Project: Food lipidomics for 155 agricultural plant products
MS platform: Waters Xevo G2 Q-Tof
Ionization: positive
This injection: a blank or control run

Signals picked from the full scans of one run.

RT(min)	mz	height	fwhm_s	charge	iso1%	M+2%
11.76	234.057	1.9e2	2	-	-	-
11.77	131.108	2.1e2	2	-	-	-
11.77	413.261	1.8e2	1	-	-	-
11.77	198.160	2.6e2	2	-	-	-
11.77	191.066	2.2e2	3	-	-	-
11.77	168.041	1.6e2	2	-	-	-
11.78	209.084	2.8e2	3	-	-	-
11.78	223.064	2.6e2	1	-	-	-
11.78	243.016	1.9e2	4	-	-	-
11.78	248.167	1.4e2	3	-	-	-
11.78	156.109	1.6e2	2	-	-	-
11.78	300.297	1.2e2	2	-	-	-
11.78	129.101	2.8e2	2	-	-	-
11.78	688.492	1.7e2	2	-	-	-
11.79	249.213	1.3e2	2	-	-	-
11.79	191.075	2.6e2	1	-	-	-
11.79	301.221	2.0e2	3	-	-	-
11.80	213.122	2.1e2	1	-	-	-
11.80	198.166	1.5e2	2	-	-	-
11.80	142.944	1.5e2	2	-	-	-
11.81	169.132	3.9e2	2	-	-	-
11.81	167.040	3.6e2	3	-	-	-
11.81	188.965	4.7e2	2	-	-	-
11.81	279.162	3.6e2	2	-	-	-
11.82	338.339	3.3e2	3	-	-	-
11.82	131.106	1.7e2	2	-	-	-
11.82	251.137	1.3e2	3	-	-	-
11.82	217.111	1.3e2	2	-	-	-
11.83	183.154	1.5e2	5	-	-	-
11.83	198.161	3.2e2	4	-	-	-
11.83	219.171	2.2e2	2	-	-	-
11.84	191.077	2.8e2	2	-	-	-
11.84	413.266	2.3e2	3	-	-	-
11.84	130.053	1.8e2	2	-	-	-
11.84	327.200	1.5e2	1	-	-	-
11.84	184.147	1.4e2	2	-	-	-
11.85	207.154	5.0e2	3	-	-	-
11.85	251.128	1.8e2	5	-	-	-
11.85	327.079	1.8e2	2	-	-	-
11.85	131.035	1.6e2	4	-	-	-
11.85	183.100	1.6e2	2	-	-	-
11.86	107.070	1.5e2	2	-	-	-
11.86	199.165	2.6e2	3	-	-	-
11.86	243.026	1.7e2	3	-	-	-
11.86	251.123	1.6e2	3	-	-	-
11.86	690.513	1.4e2	3	-	-	-
11.86	156.115	1.3e2	2	-	-	-
11.87	171.156	1.8e2	2	-	-	-
11.87	688.503	1.8e2	1	-	-	-
11.87	427.385	2.7e2	3	-	-	-
11.88	139.122	2.8e2	4	-	-	-
11.88	205.078	1.2e2	2	-	-	-
11.89	371.314	2.8e2	1	-	-	-
11.89	169.088	1.3e2	2	-	-	-
11.89	209.085	2.6e2	2	-	-	-
11.90	392.296	4.8e2	5	-	-	-
11.90	129.100	2.9e2	4	-	-	-
11.91	207.160	2.6e2	2	-	-	-
11.91	156.115	2.6e2	2	-	-	-
11.92	714.488	1.5e2	3	-	-	-
11.92	156.110	3.1e2	2	-	-	-
11.92	690.498	2.3e2	2	-	-	-
11.93	157.134	2.2e2	2	-	-	-
11.93	198.163	2.0e2	5	-	-	-
11.93	450.339	1.6e2	2	-	-	-
11.93	241.203	3.9e2	2	-	-	-
11.93	413.265	3.3e2	3	-	-	-
11.94	169.087	1.2e2	3	-	-	-
11.95	169.131	3.9e2	3	-	-	-
11.95	199.171	1.9e2	2	-	-	-
11.95	188.201	1.9e2	2	-	-	-
11.96	156.112	2.4e2	1	-	-	-
11.96	167.035	4.6e2	3	-	-	-
11.96	427.380	3.1e2	8	-	-	-
11.97	139.051	2.3e2	2	-	-	-
11.97	241.195	2.7e2	2	-	-	-
11.97	167.028	2.0e2	2	-	-	-
11.97	171.138	2.0e2	2	-	-	-
11.97	153.128	1.5e2	2	-	-	-
11.97	111.118	1.2e2	2	-	-	-
11.98	690.515	1.8e2	2	-	-	-
11.98	169.088	1.2e2	3	-	-	-
11.99	234.053	4.2e2	1	-	-	-
11.99	279.160	4.1e2	3	-	-	-
12.00	279.154	4.3e2	4	-	-	-
12.00	191.065	2.8e2	3	-	-	-
12.00	125.106	1.9e2	2	-	-	-
12.00	251.175	1.3e2	2	-	-	-
12.01	251.126	2.3e2	3	-	-	-
12.01	199.172	4.0e2	1	-	-	-
12.01	195.123	2.8e2	1	-	-	-
12.01	371.309	1.7e2	2	-	-	-
12.01	183.146	2.2e2	1	-	-	-
12.02	207.158	3.0e2	2	-	-	-
12.03	169.094	2.2e2	2	-	-	-
12.03	139.120	1.3e2	3	-	-	-
12.03	199.179	1.2e2	2	-	-	-
12.03	688.507	1.2e2	3	-	-	-
12.03	239.145	4.2e2	1	-	-	-
12.03	279.085	1.6e2	3	-	-	-
